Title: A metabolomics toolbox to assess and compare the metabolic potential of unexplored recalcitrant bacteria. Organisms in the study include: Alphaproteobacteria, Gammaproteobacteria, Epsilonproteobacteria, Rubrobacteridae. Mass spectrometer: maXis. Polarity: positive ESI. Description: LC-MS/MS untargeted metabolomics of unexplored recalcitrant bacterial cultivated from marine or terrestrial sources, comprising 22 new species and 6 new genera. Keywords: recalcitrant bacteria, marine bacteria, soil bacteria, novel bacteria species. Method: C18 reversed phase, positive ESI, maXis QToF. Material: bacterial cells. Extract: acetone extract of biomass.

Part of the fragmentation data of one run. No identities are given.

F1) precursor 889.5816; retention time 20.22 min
strong (>30%): 889.582
weak (<5%): 199.133 716.483 887.568

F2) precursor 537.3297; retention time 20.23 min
strong (>30%): 537.330
weak (<5%): 87.044 309.278 310.283 535.333

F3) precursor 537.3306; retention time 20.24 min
strong (>30%): 537.331
weak (<5%): 87.044 133.086 309.279 310.281 535.335

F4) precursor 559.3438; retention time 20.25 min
strong (>30%): 559.343
medium (5-30%): 557.346
weak (<5%): 87.044 309.278 310.283

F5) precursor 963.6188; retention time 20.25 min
strong (>30%): 963.619
weak (<5%): 309.279 310.283 681.362 753.385 961.636

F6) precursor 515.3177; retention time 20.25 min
strong (>30%): 515.317
weak (<5%): 87.044 309.278 310.281

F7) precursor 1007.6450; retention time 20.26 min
strong (>30%): 1007.644
weak (<5%): 725.392 797.409 1004.653 1005.656

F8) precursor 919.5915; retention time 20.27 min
strong (>30%): 919.593
weak (<5%): 637.339 709.359 716.482

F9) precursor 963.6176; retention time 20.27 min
strong (>30%): 963.619
weak (<5%): 309.277 681.364 753.384 960.627 961.632

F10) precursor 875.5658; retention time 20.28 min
strong (>30%): 875.567
weak (<5%): 593.313

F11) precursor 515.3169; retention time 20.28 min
strong (>30%): 515.317
weak (<5%): 87.044 309.277 513.320

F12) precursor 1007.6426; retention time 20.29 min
strong (>30%): 1007.646
medium (5-30%): 1004.652 1005.657
weak (<5%): 725.388 875.567

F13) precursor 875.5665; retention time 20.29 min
strong (>30%): 875.567
weak (<5%): 593.313 873.584

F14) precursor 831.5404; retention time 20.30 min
strong (>30%): 831.540

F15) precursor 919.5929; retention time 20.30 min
strong (>30%): 919.592
weak (<5%): 420.214 637.339 709.359 716.483 717.487 916.601 917.605

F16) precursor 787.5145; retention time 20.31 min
strong (>30%): 787.515
weak (<5%): 717.489 718.489

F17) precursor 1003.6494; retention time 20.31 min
strong (>30%): 1003.650
weak (<5%): 309.278 1001.626

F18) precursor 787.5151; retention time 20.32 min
strong (>30%): 787.515
weak (<5%): 717.488

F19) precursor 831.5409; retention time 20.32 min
strong (>30%): 831.541
weak (<5%): 549.287 829.559

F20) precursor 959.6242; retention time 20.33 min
strong (>30%): 959.623
weak (<5%): 309.277 957.608

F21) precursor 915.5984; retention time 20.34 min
strong (>30%): 915.599
weak (<5%): 87.043 309.278 913.584

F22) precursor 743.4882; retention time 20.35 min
strong (>30%): 743.489

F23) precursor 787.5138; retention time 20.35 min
strong (>30%): 787.514
weak (<5%): 184.072 717.489 785.537

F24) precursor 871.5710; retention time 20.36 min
strong (>30%): 871.572
weak (<5%): 87.044 309.279 869.533

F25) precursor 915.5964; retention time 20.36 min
strong (>30%): 915.599
weak (<5%): 309.278 913.580

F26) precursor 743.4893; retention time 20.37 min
strong (>30%): 743.488
weak (<5%): 603.532

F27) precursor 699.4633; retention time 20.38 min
strong (>30%): 699.462
weak (<5%): 156.032

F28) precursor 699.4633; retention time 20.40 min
strong (>30%): 699.463
weak (<5%): 156.031

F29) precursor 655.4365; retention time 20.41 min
strong (>30%): 655.436
weak (<5%): 156.032 653.470

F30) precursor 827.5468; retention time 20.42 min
strong (>30%): 827.546
weak (<5%): 309.278

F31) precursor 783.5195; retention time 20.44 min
strong (>30%): 716.484 717.486 783.518
medium (5-30%): 184.073 420.213 718.486

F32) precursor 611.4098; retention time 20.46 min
strong (>30%): 611.410
medium (5-30%): 609.386 609.890

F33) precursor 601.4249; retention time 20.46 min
strong (>30%): 601.426
medium (5-30%): 601.372 601.876
weak (<5%): 601.054

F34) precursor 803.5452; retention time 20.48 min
strong (>30%): 803.545
medium (5-30%): 801.531

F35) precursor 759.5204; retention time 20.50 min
strong (>30%): 759.519
weak (<5%): 757.504

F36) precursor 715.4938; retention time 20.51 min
strong (>30%): 715.494
medium (5-30%): 420.214
weak (<5%): 421.217 713.479

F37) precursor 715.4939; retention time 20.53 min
strong (>30%): 715.494
medium (5-30%): 420.214
weak (<5%): 421.218 713.478

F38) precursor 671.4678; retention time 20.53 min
strong (>30%): 671.468
medium (5-30%): 138.022 156.032 376.251 394.262
weak (<5%): 157.035 377.255 395.265 434.293 669.455

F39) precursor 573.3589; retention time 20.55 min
strong (>30%): 573.359
weak (<5%): 185.118

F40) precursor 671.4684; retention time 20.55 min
strong (>30%): 671.468
medium (5-30%): 138.022 156.032 376.252 394.262
weak (<5%): 377.255 395.267 434.293 435.296 669.453

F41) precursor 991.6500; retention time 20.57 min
strong (>30%): 991.649
weak (<5%): 420.213

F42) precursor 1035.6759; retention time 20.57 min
strong (>30%): 1035.675

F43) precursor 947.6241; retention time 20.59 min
strong (>30%): 947.625

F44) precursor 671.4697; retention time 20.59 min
strong (>30%): 156.033 671.469
medium (5-30%): 138.022 376.251 377.254 394.262 434.292
weak (<5%): 157.035 158.029 395.264

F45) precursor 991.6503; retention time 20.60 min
strong (>30%): 991.651

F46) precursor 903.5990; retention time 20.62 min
strong (>30%): 903.598

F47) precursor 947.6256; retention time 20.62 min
strong (>30%): 947.625

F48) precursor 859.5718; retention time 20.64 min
strong (>30%): 859.573

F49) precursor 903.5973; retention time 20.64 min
strong (>30%): 903.599

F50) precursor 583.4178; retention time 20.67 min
strong (>30%): 583.417
weak (<5%): 581.401

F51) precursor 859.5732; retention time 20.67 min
strong (>30%): 859.573

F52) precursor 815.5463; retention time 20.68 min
strong (>30%): 815.547

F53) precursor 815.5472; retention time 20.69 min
strong (>30%): 815.545

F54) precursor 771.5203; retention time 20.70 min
strong (>30%): 771.520
medium (5-30%): 195.002
weak (<5%): 603.533 716.485

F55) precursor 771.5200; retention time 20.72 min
strong (>30%): 771.520
medium (5-30%): 195.002
weak (<5%): 603.532 716.483

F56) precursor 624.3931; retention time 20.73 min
strong (>30%): 624.393
weak (<5%): 199.132 283.263 284.265

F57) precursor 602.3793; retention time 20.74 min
strong (>30%): 602.379
weak (<5%): 199.133 283.263

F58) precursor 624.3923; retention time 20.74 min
strong (>30%): 624.393
weak (<5%): 199.132 283.262 284.267

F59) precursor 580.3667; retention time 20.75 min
strong (>30%): 580.366
weak (<5%): 199.132 283.262 284.264

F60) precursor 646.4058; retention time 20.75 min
strong (>30%): 646.406
weak (<5%): 199.132 283.263 284.267 580.366 580.871

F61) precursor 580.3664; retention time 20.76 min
strong (>30%): 580.366
weak (<5%): 199.133 283.263

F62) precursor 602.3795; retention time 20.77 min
strong (>30%): 602.380
weak (<5%): 199.133 283.263

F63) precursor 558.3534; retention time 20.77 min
strong (>30%): 558.354
weak (<5%): 199.132 283.262

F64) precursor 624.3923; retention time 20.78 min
strong (>30%): 624.392
weak (<5%): 199.132 283.261 284.267 558.351 558.856 621.889

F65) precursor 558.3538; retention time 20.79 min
strong (>30%): 558.353
weak (<5%): 199.132 283.261

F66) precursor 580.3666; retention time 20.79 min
strong (>30%): 580.367
weak (<5%): 199.132 283.263

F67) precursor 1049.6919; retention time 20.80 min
strong (>30%): 1049.692
weak (<5%): 793.451 794.458 877.586 878.584

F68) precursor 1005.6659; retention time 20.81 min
strong (>30%): 1005.665
weak (<5%): 749.430 833.557

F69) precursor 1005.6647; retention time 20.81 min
strong (>30%): 1005.666
weak (<5%): 749.427 833.559

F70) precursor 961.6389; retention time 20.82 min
strong (>30%): 961.640
weak (<5%): 705.401 789.527

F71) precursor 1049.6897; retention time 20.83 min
strong (>30%): 1049.691
weak (<5%): 793.451 794.456 877.580

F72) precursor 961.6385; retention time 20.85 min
strong (>30%): 961.640
weak (<5%): 705.403 789.529

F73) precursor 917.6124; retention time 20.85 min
strong (>30%): 917.614
weak (<5%): 661.375 716.481

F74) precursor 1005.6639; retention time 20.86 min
strong (>30%): 1005.666

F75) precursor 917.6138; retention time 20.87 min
strong (>30%): 917.613
weak (<5%): 661.373 716.483

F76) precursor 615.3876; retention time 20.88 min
strong (>30%): 615.387
weak (<5%): 199.132 309.279 613.423

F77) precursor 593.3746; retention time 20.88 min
strong (>30%): 593.374
weak (<5%): 199.132 309.278

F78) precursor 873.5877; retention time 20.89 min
strong (>30%): 873.587
weak (<5%): 872.538 873.036

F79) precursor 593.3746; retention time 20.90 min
strong (>30%): 593.375
weak (<5%): 199.132 309.278 310.281

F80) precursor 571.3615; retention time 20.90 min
strong (>30%): 571.362
weak (<5%): 199.132 309.278

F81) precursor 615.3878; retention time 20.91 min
strong (>30%): 615.388
weak (<5%): 199.132 309.279 310.280 613.424

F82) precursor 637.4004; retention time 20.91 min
strong (>30%): 637.401
weak (<5%): 199.133 309.278 571.361 571.863

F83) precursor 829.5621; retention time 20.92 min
strong (>30%): 829.561
weak (<5%): 828.510 829.012

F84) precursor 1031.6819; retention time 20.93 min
strong (>30%): 1031.681
weak (<5%): 749.426 750.430 821.448 859.572

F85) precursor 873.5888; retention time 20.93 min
strong (>30%): 873.588
weak (<5%): 872.537 873.040

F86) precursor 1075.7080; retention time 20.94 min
strong (>30%): 1075.707
weak (<5%): 793.452 794.457 903.594

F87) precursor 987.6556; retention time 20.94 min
strong (>30%): 987.656
weak (<5%): 705.400 777.420

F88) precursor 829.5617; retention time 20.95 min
strong (>30%): 829.561
weak (<5%): 828.512 829.013

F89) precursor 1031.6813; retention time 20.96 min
strong (>30%): 1031.681
weak (<5%): 705.403 749.425 821.449 859.572 860.577

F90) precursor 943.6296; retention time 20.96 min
strong (>30%): 943.629
weak (<5%): 661.374

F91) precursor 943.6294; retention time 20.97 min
strong (>30%): 943.629
weak (<5%): 661.374

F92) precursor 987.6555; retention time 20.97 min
strong (>30%): 987.655
weak (<5%): 705.401

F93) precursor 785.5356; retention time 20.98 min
strong (>30%): 785.536
weak (<5%): 420.214 716.484 717.486 718.487

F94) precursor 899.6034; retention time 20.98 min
strong (>30%): 899.603

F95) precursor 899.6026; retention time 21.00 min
strong (>30%): 899.603

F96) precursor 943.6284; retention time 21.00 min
strong (>30%): 943.629
weak (<5%): 661.373

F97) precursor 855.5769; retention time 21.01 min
strong (>30%): 855.577
weak (<5%): 226.952 717.485

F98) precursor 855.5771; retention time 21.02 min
strong (>30%): 855.577
weak (<5%): 226.951 824.551

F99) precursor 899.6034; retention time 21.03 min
strong (>30%): 899.603
weak (<5%): 617.349

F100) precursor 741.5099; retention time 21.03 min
strong (>30%): 741.509
weak (<5%): 739.481
